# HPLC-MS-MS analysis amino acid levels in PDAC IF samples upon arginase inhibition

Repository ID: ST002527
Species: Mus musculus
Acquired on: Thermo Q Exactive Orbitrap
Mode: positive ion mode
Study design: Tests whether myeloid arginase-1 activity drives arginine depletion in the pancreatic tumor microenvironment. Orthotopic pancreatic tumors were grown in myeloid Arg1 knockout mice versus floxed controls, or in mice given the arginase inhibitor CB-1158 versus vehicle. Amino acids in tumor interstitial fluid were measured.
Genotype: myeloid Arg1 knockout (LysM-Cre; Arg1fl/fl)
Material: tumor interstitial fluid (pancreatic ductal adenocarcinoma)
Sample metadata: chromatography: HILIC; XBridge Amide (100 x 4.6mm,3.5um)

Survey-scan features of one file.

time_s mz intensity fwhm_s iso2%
217 348.3102 9.6e5 13 -
217 299.1483 8.4e5 10 -
217 299.2576 5.2e5 11 -
217 393.2509 3.2e5 13 -
217 482.4047 2.9e5 12 -
217 118.0650 2.8e5 15 -
217 165.0756 2.1e5 11 -
217 484.3654 1.9e5 14 -
217 147.0650 1.4e5 11 -
217 403.3415 1.3e5 11 -
217 277.1067 1.2e5 8 -
217 115.0541 1.2e5 8 -
217 421.3165 1.1e5 15 -
217 97.5789 1.0e5 10 -
217 104.0522 8.9e4 12 -
217 374.3247 8.6e4 13 -
217 445.2925 8.4e4 10 -
217 108.5765 7.9e4 21 -
217 418.2418 7.3e4 14 -
217 328.3207 6.5e4 20 -
217 415.4956 6.5e4 8 -
217 94.0632 6.5e4 13 -
217 443.3338 6.3e4 14 -
217 103.0175 5.4e4 8 -
218 433.3511 8.6e5 10 -
218 413.2475 5.1e5 12 70
218 353.2682 4.7e5 11 -
218 400.3782 4.6e5 10 -
218 108.0580 4.3e5 12 -
218 474.4143 4.3e5 12 -
218 339.2888 3.9e5 11 -
218 397.2921 3.8e5 14 -
218 103.8014 3.7e5 11 -
218 400.2477 3.2e5 12 -
218 345.2632 2.7e5 10 -
218 334.1704 2.3e5 11 -
218 438.3781 2.2e5 15 -
218 429.2264 2.2e5 8 -
218 176.1067 2.2e5 10 -
218 396.3309 2.1e5 8 -
218 484.3830 2.0e5 10 -
218 468.3887 2.0e5 13 -
218 352.3053 1.9e5 11 -
218 424.3622 1.8e5 12 -
218 263.1275 1.7e5 8 -
218 446.2169 1.7e5 11 -
218 308.2791 1.7e5 11 -
218 107.0852 1.7e5 10 -
218 436.3989 1.7e5 8 -
218 393.1974 1.5e5 11 -
218 388.3049 1.5e5 10 -
218 117.0697 1.4e5 10 -
218 419.1864 1.4e5 15 -
218 113.2903 1.3e5 14 -
218 127.0389 1.3e5 14 -
218 428.0771 1.2e5 8 -
218 108.3088 1.1e5 10 -
218 134.0962 1.1e5 11 -
218 460.2682 1.1e5 14 -
218 91.0541 1.1e5 12 -
218 414.9200 1.0e5 11 -
218 133.1010 8.8e4 5 -
218 404.3359 8.7e4 13 -
218 440.3394 8.4e4 10 -
218 105.8980 7.9e4 7 -
218 103.5523 7.3e4 15 -
218 263.2368 6.5e4 10 -
220 471.3073 8.7e5 11 29
220 327.2525 4.4e5 12 -
220 341.3044 3.8e5 17 -
220 440.3573 1.6e5 8 -
220 279.1224 1.5e5 12 -
220 417.2609 1.1e5 7 -
220 129.0544 1.1e5 15 -
220 203.1387 9.3e4 7 -
220 382.3155 6.7e4 8 -
220 65.0192 5.9e4 17 -
221 384.3832 8.7e5 10 -
221 257.0570 4.5e5 11 -
221 133.0645 4.2e5 15 -
221 304.1597 3.5e5 8 -
221 372.3467 3.5e5 14 -
221 367.2451 3.0e5 10 -
221 298.0834 2.3e5 11 -
221 384.7720 2.3e5 10 -
221 105.0695 1.8e5 13 -
221 308.2214 1.7e5 11 -
221 434.3835 1.6e5 8 -
221 265.2524 1.6e5 12 -
221 281.1017 1.3e5 13 -
221 313.2732 1.3e5 20 -
221 364.1811 1.2e5 8 -
221 159.0803 1.2e5 8 -
221 316.2840 1.2e5 13 -
221 348.2738 1.0e5 13 -
221 429.1899 9.6e4 13 -
221 450.2004 8.8e4 10 -
221 331.1296 8.3e4 8 -
221 344.3157 6.5e4 18 -
221 61.0285 4.6e4 17 -
223 455.3330 8.1e5 11 -
223 315.1100 7.5e5 13 -
223 267.1224 6.0e5 11 -
223 383.2186 4.8e5 11 -
223 256.2268 4.0e5 11 -
223 408.3679 3.1e5 14 -
223 356.3515 3.1e5 10 -
223 121.0646 2.9e5 13 -
223 295.0126 2.8e5 13 -
223 427.3018 2.7e5 7 -
223 413.2666 2.7e5 14 -
223 67.0417 2.7e5 28 -
223 473.2282 2.6e5 15 -
223 405.3194 2.6e5 10 -
223 371.2788 2.3e5 14 -
223 149.0959 2.1e5 14 -
223 343.1874 2.1e5 11 -
223 279.0390 1.7e5 14 -
223 442.3311 1.6e5 7 -
223 239.1275 1.5e5 14 -
223 320.0651 1.4e5 10 -
223 242.2112 1.2e5 10 -
223 426.3235 1.2e5 15 -
223 175.1479 1.1e5 25 -
223 369.1694 1.1e5 11 -
223 369.2630 1.1e5 7 -
223 163.0752 9.5e4 11 -
223 174.0673 8.9e4 14 -
223 414.2842 7.3e4 7 -
223 105.0659 5.5e4 10 -
224 469.1614 5.5e5 11 -
224 443.2764 3.8e5 8 -
224 463.3418 3.3e5 10 -
224 477.3566 2.3e5 6 -
224 476.2727 2.3e5 14 -
224 441.3285 1.8e5 11 -
224 485.8561 1.4e5 8 -
224 485.1930 1.3e5 11 -
224 272.0585 1.3e5 10 -
224 84.0573 1.1e5 233 -
224 261.1096 9.5e4 10 -
224 225.1958 8.7e4 14 -
224 480.8141 8.2e4 11 -
224 118.3145 8.1e4 15 -
224 346.2581 6.2e4 8 -
224 355.1098 6.0e4 6 -
224 289.0850 5.4e4 7 -
224 250.9178 5.4e4 6 -
225 112.8956 2.4e5 11 -
225 211.1690 1.9e5 10 -
225 365.1846 1.5e5 14 -
225 192.1380 1.3e5 11 -
225 473.3086 1.2e5 10 -
225 244.1389 1.2e5 8 -
225 413.3232 7.9e4 5 -
225 170.1287 7.0e4 8 -
225 146.1651 6.7e4 8 -
227 376.1753 1.7e5 7 -
228 250.1775 6.7e5 8 -
228 266.1515 4.9e5 11 -
228 418.1854 4.4e5 10 -
228 286.2485 4.3e5 8 -
228 485.3561 4.1e5 11 -
228 447.2379 3.8e5 13 -
228 247.1439 2.6e5 7 -
228 289.9283 2.4e5 6 -
228 441.1303 2.4e5 7 -
228 403.1745 2.4e5 10 -
228 471.3373 1.9e5 6 -
228 401.1584 1.8e5 8 -
228 489.2588 1.6e5 6 -
228 439.1141 1.5e5 7 -
228 381.1588 1.5e5 11 -
228 449.3252 1.4e5 8 -
228 427.3269 1.4e5 7 -
228 273.9545 1.3e5 6 -
228 288.2529 1.3e5 11 -
228 193.1585 1.3e5 10 -
228 369.2741 1.2e5 10 -
228 156.1381 1.2e5 10 -
228 357.1587 1.2e5 10 -
228 236.1618 1.2e5 7 -
228 447.2003 1.1e5 7 -
228 441.8304 1.1e5 8 -
228 269.1283 1.1e5 8 -
228 257.2222 8.3e4 7 -
228 115.0753 8.1e4 13 -
228 319.2261 8.0e4 10 -
228 229.1796 7.4e4 10 -
228 269.1745 7.3e4 8 -
228 172.0157 7.1e4 6 -
228 427.2461 6.4e4 5 -
228 274.1646 6.1e4 9 -
228 279.2315 6.0e4 32 -
228 412.2903 5.9e4 10 -
228 123.0803 5.7e4 14 -
228 370.2770 5.2e4 10 -
228 215.1640 4.8e4 7 -
228 155.1065 4.4e4 6 -
228 324.2376 4.2e4 7 -
